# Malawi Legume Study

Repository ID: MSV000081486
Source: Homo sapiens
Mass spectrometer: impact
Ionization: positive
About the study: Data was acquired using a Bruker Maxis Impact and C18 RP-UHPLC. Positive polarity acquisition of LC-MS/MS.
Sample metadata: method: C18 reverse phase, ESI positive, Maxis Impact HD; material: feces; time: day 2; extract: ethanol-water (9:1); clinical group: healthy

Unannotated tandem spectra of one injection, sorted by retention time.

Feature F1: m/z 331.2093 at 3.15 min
82.9812/2
110.0579/2
112.9980/2
121.0303/2
136.0732/3
141.0955/2
149.0317/1
149.0620/15
150.0675/3
150.1036/2
157.0709/2
168.9449/2
176.0347/2
184.1375/2
186.1237/1
214.8995/2
263.0655/2
271.0545/1
283.0746/2
284.1856/2
300.9412/2
316.0962/2
320.6604/2
324.1432/2
327.0251/2
329.1039/2
329.1904/7
331.2099/100

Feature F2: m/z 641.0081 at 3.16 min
165.0564/8
215.1403/12
228.1318/9
228.9438/8
246.8477/10
266.2083/7
271.9413/6
274.9420/13
286.9363/7
291.0804/7
309.9479/7
318.1458/9
385.1737/9
413.9444/7
414.0523/7
453.1055/7
473.1836/7
477.2464/9
480.5720/7
515.5205/8
582.0174/14
602.0215/47
603.0253/23
606.1956/8
609.1158/9
622.0256/7
639.2409/7
640.9985/100

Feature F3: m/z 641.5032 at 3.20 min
207.0659/12
221.0161/9
227.9357/11
238.1668/14
246.9403/11
294.0092/11
307.9550/8
309.9512/14
324.8804/11
332.9377/10
332.9838/9
336.9605/9
347.0097/11
395.9725/9
432.0481/9
439.1333/11
456.0124/9
464.1787/9
524.2733/10
545.3480/8
562.0065/25
565.2755/10
582.0153/21
602.0228/100
622.0302/14
633.7615/10
639.3495/9
641.5115/34

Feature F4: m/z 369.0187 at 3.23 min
89.0595/62
89.1070/59
185.9435/48
186.9684/59
224.9148/45
230.9067/46
241.1110/50
249.9279/41
250.0784/96
254.9316/62
257.9419/41
268.9198/52
272.0644/48
283.0581/100
297.9931/89
321.3554/54
328.7358/43
330.7076/43
339.2312/73
345.2346/46
349.0548/45
358.0065/45
360.0056/54
367.1981/46

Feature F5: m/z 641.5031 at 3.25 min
130.0642/27
157.0185/27
194.9289/32
195.1140/29
229.1545/52
254.9255/29
257.1277/36
266.9290/44
272.0576/33
292.9133/29
313.9463/33
320.0815/29
385.1824/36
419.1395/30
427.8514/37
432.6575/38
455.9929/36
460.8429/36
474.9394/29
507.9663/33
517.6126/35
539.9996/49
563.3595/29
572.1106/29
577.5767/31
602.0143/100
622.0375/35
628.4113/29

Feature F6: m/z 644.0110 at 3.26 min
172.9505/2
180.9718/1
226.9502/1
321.0915/2
328.7312/1
336.1374/1
467.2601/1
470.9662/2
518.0047/3
547.8736/1
549.2274/1
551.7501/1
574.2576/1
582.0210/3
601.5491/2
602.0289/7
603.0181/2
606.9330/1
617.9836/1
621.0386/2
637.9456/2
640.8181/2
641.0001/11
641.3417/2
641.5073/6
642.0201/4
642.5079/2
644.0121/100

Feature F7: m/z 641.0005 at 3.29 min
81.9822/6
128.9979/8
142.9409/7
185.9498/7
207.0646/9
296.9352/7
312.1386/6
326.2304/6
353.9570/8
360.9747/6
392.3547/8
393.4514/8
428.9028/7
440.9959/7
475.1938/7
477.2934/8
483.1866/6
485.9185/6
508.7430/7
519.9971/12
555.2177/6
561.9995/7
570.2562/6
582.0277/12
597.9736/8
602.0184/56
623.0082/6
641.0042/100

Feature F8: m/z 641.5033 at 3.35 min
110.9766/13
138.0480/23
160.9909/13
188.0203/13
209.0470/13
226.9221/13
245.9441/20
247.9433/17
269.1003/13
271.1641/12
311.1151/13
326.1299/13
329.6638/15
375.9630/13
415.9742/15
476.9220/19
492.8187/13
501.1271/17
521.0344/13
524.1193/12
540.0321/21
541.9949/12
561.9950/14
583.0225/13
589.2003/14
602.0268/100
638.3776/14
641.5094/66

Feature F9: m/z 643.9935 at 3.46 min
141.0134/16
155.9974/17
246.9204/18
261.1376/16
287.9523/21
322.0620/15
326.0091/15
332.9339/15
333.1113/15
335.0659/15
357.0650/15
393.9797/28
421.4740/21
456.0016/22
471.1105/15
504.3502/18
541.1024/17
542.0118/16
554.1852/18
564.7682/23
584.2444/17
585.3246/18
602.0297/90
603.9954/23
604.0318/21
638.3844/16
641.0049/100
642.0081/16

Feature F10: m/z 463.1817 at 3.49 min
86.0957/5
89.0617/5
99.9899/6
148.0001/7
151.1164/5
175.1089/5
177.0189/5
184.0953/7
201.1604/5
211.9449/7
226.8982/6
260.0866/5
283.1953/6
287.0371/7
292.9764/5
309.1646/5
311.9392/7
331.0556/7
410.8416/8
418.9308/6
435.1312/5
441.5254/6
443.6696/5
444.3669/7
445.0769/5
448.1700/5
449.5202/6
463.1852/100

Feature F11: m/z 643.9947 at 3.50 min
122.0581/13
129.1057/16
165.1267/16
207.0175/13
218.1172/14
243.9719/18
245.9399/16
301.1610/12
316.1270/15
325.1405/12
339.1441/19
340.1735/14
379.1753/13
396.9505/12
446.2247/13
473.9031/13
494.8758/15
510.1290/12
522.0007/13
530.9478/16
533.0913/21
555.9625/14
563.0146/15
602.0207/68
638.9449/18
641.0001/100
641.5005/13
641.5356/16

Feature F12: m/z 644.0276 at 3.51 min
108.9541/16
109.1016/12
119.0810/12
167.0188/12
186.9596/13
253.9784/12
267.9373/14
269.9414/15
285.9448/17
287.9503/11
290.0060/14
299.0577/13
312.9365/13
333.9526/13
337.2235/14
345.2334/13
348.8238/12
394.7331/13
439.9745/14
455.9825/11
494.4816/13
514.3094/15
522.0041/17
562.0120/18
602.0276/74
641.0004/100
641.5035/26
642.0023/39

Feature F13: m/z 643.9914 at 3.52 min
115.0127/10
144.0759/10
199.0387/10
205.1316/10
244.9213/8
298.1760/15
314.8624/8
339.6891/10
413.0262/12
475.9961/11
489.8263/9
535.4415/10
555.9825/9
558.9482/10
570.9666/10
582.0047/9
593.8242/11
602.0283/46
603.0286/12
622.0343/14
633.2630/9
637.8663/9
640.3810/12
641.0073/100
641.3577/10
641.5017/28
642.2939/9
642.3517/9

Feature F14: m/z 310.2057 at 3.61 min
85.0217/51
93.0677/51
121.0880/66
130.9375/83
131.9724/100
148.0732/63
151.1108/49
155.1047/63
157.0490/63
159.0106/51
167.0067/83
175.1323/94
185.0392/46
191.1045/80
194.9838/46
200.9670/91
212.0521/66
213.0724/60
214.1117/60
251.1338/57
259.1379/63
263.1430/57
270.2597/86
271.1601/51
272.1668/63
272.9690/49
279.1021/60
294.0874/54

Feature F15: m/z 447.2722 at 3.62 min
81.0743/6
117.0657/4
127.1130/5
164.9818/5
166.0874/6
170.9710/4
173.1284/5
185.1294/4
187.1133/5
189.0130/8
210.0604/5
210.0984/4
215.1706/5
221.1280/5
239.0325/4
259.1199/5
282.9955/5
298.9509/5
299.1313/7
311.1336/5
320.9785/4
354.2612/5
394.0227/5
402.9457/5
410.9980/5
430.2716/4
445.2483/5
447.2753/100

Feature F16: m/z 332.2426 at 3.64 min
85.0301/31
145.0507/14
149.0596/78
150.0654/10
160.9913/7
168.0934/7
181.1057/7
202.8695/7
203.0736/8
208.0105/9
210.1164/8
223.9655/7
245.0963/10
248.9041/8
267.0708/7
278.9210/7
280.1624/9
282.9538/7
293.7283/8
300.0734/8
305.0681/13
308.1776/10
308.2215/7
310.1132/8
316.1357/11
323.1367/13
323.8935/12
332.2419/100

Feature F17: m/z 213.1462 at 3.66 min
84.9573/8
85.0651/5
89.0383/8
116.9933/9
125.9892/6
131.9332/8
137.0312/5
145.0845/5
149.9205/6
149.9437/11
162.0031/7
172.1231/4
186.0801/7
189.0698/5
189.1672/5
201.0509/7
213.1461/100

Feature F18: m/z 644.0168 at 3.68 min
141.0133/3
162.1106/2
229.9172/3
248.9075/2
360.1582/3
361.7137/3
382.2182/3
388.9250/2
394.9064/3
399.0139/3
449.3026/3
465.7032/3
468.9530/3
485.8657/2
497.0555/3
504.2375/3
528.4900/2
536.5200/3
582.0276/6
586.1373/3
591.5358/2
592.7198/3
602.0229/10
638.9863/2
640.9497/3
641.0051/11
641.5050/5
644.0112/100

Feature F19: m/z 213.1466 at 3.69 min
84.0423/8
84.9620/6
97.0654/8
118.9999/8
125.9822/6
131.9852/8
134.9692/5
141.9787/11
143.9984/32
150.0618/7
162.0104/15
173.9138/9
175.0226/8
185.0265/5
188.9758/9
190.9728/9
195.0102/9
213.1476/100

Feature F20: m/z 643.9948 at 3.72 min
125.9925/17
134.0932/12
188.0035/14
210.7986/13
248.9107/12
264.0757/12
292.9122/11
351.9726/11
362.0771/13
366.0649/17
393.9651/11
395.9074/15
451.1648/19
457.8581/12
474.1853/13
530.1373/14
543.2600/12
550.8561/11
563.7452/12
575.9904/14
600.2236/12
602.0236/77
622.0284/12
632.9222/13
640.3558/11
640.8436/12
640.9999/100
641.5013/43

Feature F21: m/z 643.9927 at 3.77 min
101.0563/25
145.0986/24
189.1072/21
204.9708/21
219.0191/21
240.1208/24
246.9225/22
290.0084/21
315.1409/26
323.1433/20
334.6743/33
365.1450/24
373.9688/23
381.9481/21
432.9831/26
451.7433/29
502.2216/22
505.5763/21
514.1816/21
536.8851/26
540.5979/21
600.2549/25
602.0262/100
603.0244/24
627.4009/21
640.4324/29
641.0015/70
641.3443/25

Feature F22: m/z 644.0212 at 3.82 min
117.9964/18
173.0985/18
223.1461/23
230.9685/19
232.9282/23
258.9792/20
269.1838/37
270.9279/24
271.0674/19
274.9335/28
301.1649/21
321.3806/19
325.2393/18
357.0119/25
398.1277/19
422.0229/21
455.1107/19
507.0610/19
520.1512/24
556.7485/22
601.9773/30
602.0183/59
618.0751/19
622.2925/26
639.9684/19
641.0087/100
641.4999/37
641.9996/24

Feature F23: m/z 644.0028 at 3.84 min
187.1441/2
192.1049/2
201.1440/2
221.1545/2
225.1583/2
227.0560/2
227.0987/2
248.9124/2
256.1519/2
257.0993/2
261.0914/2
270.0041/2
286.9193/2
371.1830/2
374.1216/2
453.9915/2
477.0025/2
521.3921/2
522.0048/2
540.0104/2
559.7045/2
596.7285/3
602.0444/4
605.7722/2
617.9538/3
640.9990/15
641.5100/3
644.0090/100

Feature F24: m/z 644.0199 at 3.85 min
180.1000/6
204.9689/6
214.9216/7
234.1171/6
253.1922/6
290.0059/6
306.1536/6
336.8496/10
393.9556/9
437.0569/7
453.1633/7
454.2772/7
474.1477/6
480.0903/6
496.7133/8
522.3169/6
523.2432/7
560.1645/6
582.0135/8
602.0198/17
618.3604/7
622.0287/8
625.1667/6
631.0424/6
637.9883/8
641.0086/34
641.3062/8
644.0128/100

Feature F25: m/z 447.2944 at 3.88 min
106.0778/4
141.0163/5
163.1484/4
169.0014/5
215.9594/8
223.0277/5
229.0268/5
270.9955/5
276.9540/7
292.1170/4
311.1069/5
321.1611/5
358.9664/5
365.8692/8
379.7084/7
389.3087/6
390.1319/5
394.1806/5
413.3235/6
426.4881/7
427.2610/5
429.3415/7
430.1558/4
437.6729/7
443.2609/5
445.2311/8
445.2733/5
447.2920/100

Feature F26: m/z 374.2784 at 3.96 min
81.0687/5
95.0843/4
133.1009/5
136.0651/4
137.0968/3
145.1013/10
159.1174/8
171.1152/7
175.1489/3
183.1163/4
187.1494/4
195.1361/3
199.1503/3
215.1830/3
231.1705/3
241.1947/4
247.1716/6
261.1772/4
298.0968/4
320.1009/3
338.0065/5
348.9988/4
355.2626/100
356.2641/20
357.2720/3
358.0069/6
363.2365/3
363.6782/4

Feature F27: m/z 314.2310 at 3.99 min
85.0291/62
85.9576/6
105.0324/18
144.1081/7
149.0075/6
149.0586/100
150.0488/8
151.9823/7
160.1201/8
167.0576/6
184.0961/9
192.0767/7
212.2056/8
215.1349/6
224.1370/11
225.1211/6
228.9460/11
237.0224/6
241.0910/6
250.9422/9
255.1592/19
255.2119/6
256.1366/7
291.0996/6
293.1347/10
310.8414/6
312.2152/12
314.2323/80

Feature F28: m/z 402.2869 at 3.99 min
81.0697/8
90.9514/9
105.0672/9
115.9577/19
119.9515/9
175.1151/8
196.0629/9
220.0301/13
222.1393/11
224.9768/12
232.0133/9
235.2888/10
245.9721/11
291.2565/11
301.3752/14
319.2257/8
325.9822/10
331.9622/8
335.1154/9
335.1557/9
367.0053/10
369.1770/11
371.0207/9
380.7132/10
385.1882/8
391.0096/20
391.0500/12
402.2820/100

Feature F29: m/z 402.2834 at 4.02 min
81.0671/8
85.0305/8
116.9730/7
133.9702/27
137.1381/9
163.1473/10
167.9843/6
177.0202/9
181.9353/7
239.1381/6
295.9730/18
304.1822/7
311.9263/7
335.9940/8
336.9906/7
341.7522/8
356.9998/18
359.9833/9
362.1100/7
373.9304/6
376.9881/9
378.0104/9
379.0167/10
382.1216/8
382.2894/6
390.9976/6
395.0645/7
402.2841/100

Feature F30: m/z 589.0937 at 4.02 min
80.0536/7
89.0591/21
124.0803/11
133.0839/21
140.0730/7
155.0983/6
168.1057/10
177.1159/8
188.0769/6
188.1040/7
199.1280/8
211.1258/6
221.1409/7
225.1350/9
328.1478/6
342.1389/6
343.1644/100
344.1679/9
365.1257/7
393.1960/6
399.0791/6
411.2091/6
413.2413/12
447.6906/8
558.0137/7
586.0360/13
586.0862/6
587.2880/6

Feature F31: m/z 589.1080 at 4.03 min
89.0599/21
133.0837/14
155.0965/12
161.1342/5
177.1146/24
188.0986/6
190.1177/6
199.1294/10
210.1151/9
212.9156/5
220.9315/5
221.1383/8
239.1536/7
287.1396/6
301.1442/5
343.1665/100
344.1689/29
374.2845/5
413.2292/5
429.2293/10
432.9437/6
464.2019/6
465.2393/5
511.2050/5
523.1147/7
558.0033/12
586.0451/15
587.2803/16

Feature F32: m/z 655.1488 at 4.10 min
80.0519/10
89.0438/11
89.0605/28
102.0689/18
124.0807/28
133.0856/73
146.0940/26
155.0995/23
166.0880/10
177.1149/100
199.1302/38
212.1307/11
250.1570/10
265.1603/14
269.1908/15
287.1728/24
298.8811/10
302.6948/10
331.1907/12
352.8486/11
353.2239/10
439.2618/10
481.2544/11
489.5609/15
525.3038/11
579.0476/11
622.0303/13
642.8459/10

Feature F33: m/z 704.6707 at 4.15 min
89.0589/29
102.0688/11
125.0632/13
126.0528/12
133.0843/24
146.0962/11
155.0989/11
170.9817/17
177.1142/25
187.0998/16
196.0859/11
210.1160/19
212.1236/11
221.1459/10
243.1440/14
252.1443/11
276.1536/14
298.1740/12
305.1543/11
320.1811/10
341.1912/24
392.8820/11
547.9620/12
602.0211/13
606.1857/11
622.0269/16
643.8964/16
644.0083/100

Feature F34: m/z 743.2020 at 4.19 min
87.0453/22
89.0598/73
117.0875/16
133.0845/100
134.0880/25
144.0776/26
146.0906/43
155.0989/21
177.1081/59
199.1237/38
212.1308/15
219.1319/18
221.1417/31
243.1501/29
265.1638/26
268.8002/13
309.1904/24
341.2123/14
407.2197/15
413.0114/18
437.2231/14
571.4905/13
573.3315/12
599.5522/12
617.1660/16
622.0180/13
634.3332/14
689.5308/12

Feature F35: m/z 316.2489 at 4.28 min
85.0284/37
105.0307/6
125.0325/7
144.1052/7
145.0711/5
149.0608/79
160.0018/5
207.9047/9
227.0582/5
246.9199/5
257.1701/6
265.1470/6
269.9956/7
278.0601/4
282.9506/5
285.0453/6
285.0803/6
292.0072/4
297.2967/5
314.2256/6
316.2505/100

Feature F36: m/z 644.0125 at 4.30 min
89.0584/31
90.0623/7
124.0825/9
133.0850/12
168.1037/6
189.0441/7
207.0560/7
221.1496/6
235.7866/6
245.1235/7
266.9266/6
277.0913/6
349.9456/6
388.6958/6
411.9974/6
440.4532/9
455.1231/6
499.0519/7
529.0021/6
575.9167/6
584.6567/6
602.0302/14
621.1556/7
626.1559/7
629.6669/8
633.1408/8
636.8388/6
644.0128/100

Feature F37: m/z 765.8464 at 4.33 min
89.0589/88
102.0668/21
124.0730/17
133.0869/100
144.0758/16
146.0924/15
161.1185/13
166.0906/15
168.1087/22
177.1120/60
188.1027/35
199.1251/17
212.1360/16
219.1196/18
221.1421/22
232.1284/31
243.1518/13
251.0824/16
254.1433/23
263.1404/15
301.8492/12
309.1878/31
321.1219/13
358.9621/14
361.7306/15
380.7136/15
473.2930/13
740.0393/19

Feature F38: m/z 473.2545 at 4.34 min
89.0578/9
111.0731/5
117.0831/5
128.0800/5
131.1195/5
133.0878/10
135.1134/5
155.1030/7
177.1159/12
177.1642/5
190.1235/6
195.1386/7
199.0754/6
201.1352/5
201.1615/8
221.1501/8
229.1930/7
257.2303/5
289.0840/5
301.2121/8
340.9964/5
357.2106/7
357.2775/100
358.2853/41
359.2872/10
375.2871/6
377.2905/5
467.5693/5

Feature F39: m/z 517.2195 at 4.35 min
80.0564/11
89.0575/38
102.0673/22
111.0733/10
124.0782/22
133.0840/9
134.0887/13
136.9225/12
139.0523/11
142.9386/100
144.0818/10
144.9323/18
149.0895/11
160.9478/16
162.9458/9
177.1103/14
188.1063/12
202.0881/10
208.0549/15
210.8924/11
212.1423/14
219.1056/17
219.9859/12
235.7916/9
402.0512/12
419.2892/11
515.2035/11
517.2213/63

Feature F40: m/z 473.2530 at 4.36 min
80.0529/4
89.0588/3
102.0709/3
129.0582/3
133.0959/7
135.1187/7
136.1172/4
147.1153/4
162.1379/4
163.1493/7
166.0807/3
175.1513/4
179.1151/3
193.1194/5
195.1366/3
229.1947/6
247.1617/4
261.1823/4
275.2048/4
276.2010/5
289.2064/4
357.2755/100
358.2813/12
359.2784/4
375.2865/14
376.2479/3
421.1244/3
460.9947/3

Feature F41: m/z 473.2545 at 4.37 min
80.0543/3
89.0586/3
133.0781/3
135.1146/3
147.1140/4
149.1253/4
149.1498/3
161.1331/5
163.1405/4
175.1425/3
195.1376/6
201.1657/3
207.1365/4
247.1722/3
251.0780/4
261.1733/3
275.2021/5
282.9803/2
289.2168/3
299.8115/3
304.9427/3
314.8284/2
357.2778/100
358.2795/24
359.2839/4
375.2865/14
376.2910/6
459.4978/3

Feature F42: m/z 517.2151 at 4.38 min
79.9148/10
80.0543/13
89.0584/18
102.0654/24
124.0813/51
133.0842/37
142.9371/100
144.0753/8
146.0970/8
155.0979/31
160.9483/17
166.0915/18
175.0947/7
177.1101/29
188.1051/24
215.1234/9
233.7877/8
238.1229/8
247.1185/9
251.7422/9
299.3552/9
306.1375/11
342.6888/7
364.1977/7
482.7033/7
485.1860/8
515.3478/10
517.2147/72

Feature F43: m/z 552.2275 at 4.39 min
89.0596/12
90.0636/4
102.0669/12
133.0837/16
146.0902/6
155.0975/7
177.1113/10
201.1606/5
221.1378/9
235.0647/4
243.1548/4
251.0933/4
361.0562/4
395.2266/14
396.2279/4
413.2363/35
414.2371/7
431.2445/16
449.2505/4
450.2591/4
493.1868/12
494.1945/9
511.2032/30
512.2042/10
529.2115/100
530.2142/33
531.2148/6
552.2249/5

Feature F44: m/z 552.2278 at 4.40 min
80.0543/3
89.0587/11
102.0659/6
124.0804/9
133.0852/8
144.0748/5
146.0891/4
163.1482/4
177.1072/6
199.1232/3
221.1412/3
395.2211/23
396.2270/4
413.2369/32
414.2379/9
431.2436/14
432.2512/3
449.2602/4
493.1931/13
494.1964/6
511.2050/27
512.2136/7
513.2008/3
529.2115/100
530.2157/33
531.2121/8
550.3830/3
552.2272/3

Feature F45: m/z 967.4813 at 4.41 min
133.0995/4
146.0953/5
181.1195/4
239.1417/4
251.1547/4
357.2803/4
358.2726/7
397.2673/100
398.2379/3
398.2705/11
399.2697/4
415.2861/6
435.3012/4
451.0424/4
461.9609/5
465.2521/4
495.2370/12
513.2524/9
567.1653/4
592.1624/4
610.1576/4
748.5710/4
869.5214/4
870.5175/5
887.5228/8
963.5852/5
963.8462/4
967.4954/9

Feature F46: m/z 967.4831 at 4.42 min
152.0573/4
153.9576/4
161.1355/6
205.1045/5
214.1593/5
300.0388/4
357.2775/15
358.2917/4
375.2478/5
379.2526/6
392.3067/5
397.2704/100
398.2770/27
399.2787/6
415.2839/5
478.2276/4
494.3695/4
495.2393/9
514.2338/6
545.2320/4
563.6029/5
623.0366/5
686.9707/4
771.5482/5
806.3855/5
866.4844/5
879.0303/7
967.4800/12

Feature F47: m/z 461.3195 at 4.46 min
87.0552/58
89.0603/85
136.0646/100
158.9922/65
159.0166/50
169.1334/50
179.0650/65
179.1287/65
192.1624/65
193.0460/50
219.1447/58
234.1165/70
244.0454/55
288.9562/45
314.2486/48
363.2059/42
369.3238/50
388.3454/68
394.0018/62
396.1940/53
398.8927/65
404.2783/40
412.2704/53
412.7594/55
416.0931/55
424.1765/48
459.2659/70
459.3175/80

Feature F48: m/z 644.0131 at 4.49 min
89.0595/8
124.0826/11
126.0248/4
168.0716/5
177.1082/4
188.1048/6
210.1155/6
233.1102/4
265.1681/4
298.1553/6
304.1675/5
329.1770/7
417.2341/5
490.2632/5
491.9307/4
503.1786/4
567.1711/4
585.1842/4
587.0812/4
590.0062/4
593.5326/6
602.0195/9
610.2178/6
613.6119/4
619.1570/4
633.2615/5
641.0071/4
644.0123/100

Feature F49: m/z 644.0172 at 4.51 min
89.0592/8
97.1317/7
102.0675/9
124.0841/9
133.0873/11
142.9402/7
177.1057/6
188.1043/10
221.1357/8
233.1120/5
239.1349/5
284.8578/5
381.3157/5
393.8825/5
415.1555/6
428.2699/6
447.2357/6
477.9977/6
540.0211/6
562.0168/8
602.0321/8
636.0596/6
636.8302/7
641.0110/12
641.4762/5
641.6808/7
641.9399/5
644.0087/100

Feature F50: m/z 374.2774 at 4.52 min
119.0855/3
133.1008/4
145.1007/5
147.1162/2
159.1165/7
171.1169/3
173.1318/3
183.1159/3
185.1330/4
187.1467/2
199.1481/5
211.1494/3
213.1641/7
214.1687/2
227.1440/2
227.1796/3
239.1812/9
245.1539/6
247.1703/5
254.2038/5
255.2093/4
273.1832/3
319.2420/4
337.2532/5
355.2634/100
356.2671/26
357.2715/3
374.2772/11

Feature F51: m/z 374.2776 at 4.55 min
107.0861/2
119.0876/2
131.0862/4
145.1017/6
147.1168/2
157.1020/3
159.1172/5
161.1305/2
171.1175/3
173.1331/3
185.1331/3
187.1502/2
199.1487/5
213.1641/7
227.1425/3
227.1810/3
239.1799/10
245.1526/7
254.2026/7
261.1842/2
273.1859/3
319.2439/3
337.2526/5
338.2583/3
355.2636/100
356.2668/30
357.2708/3
374.2776/9
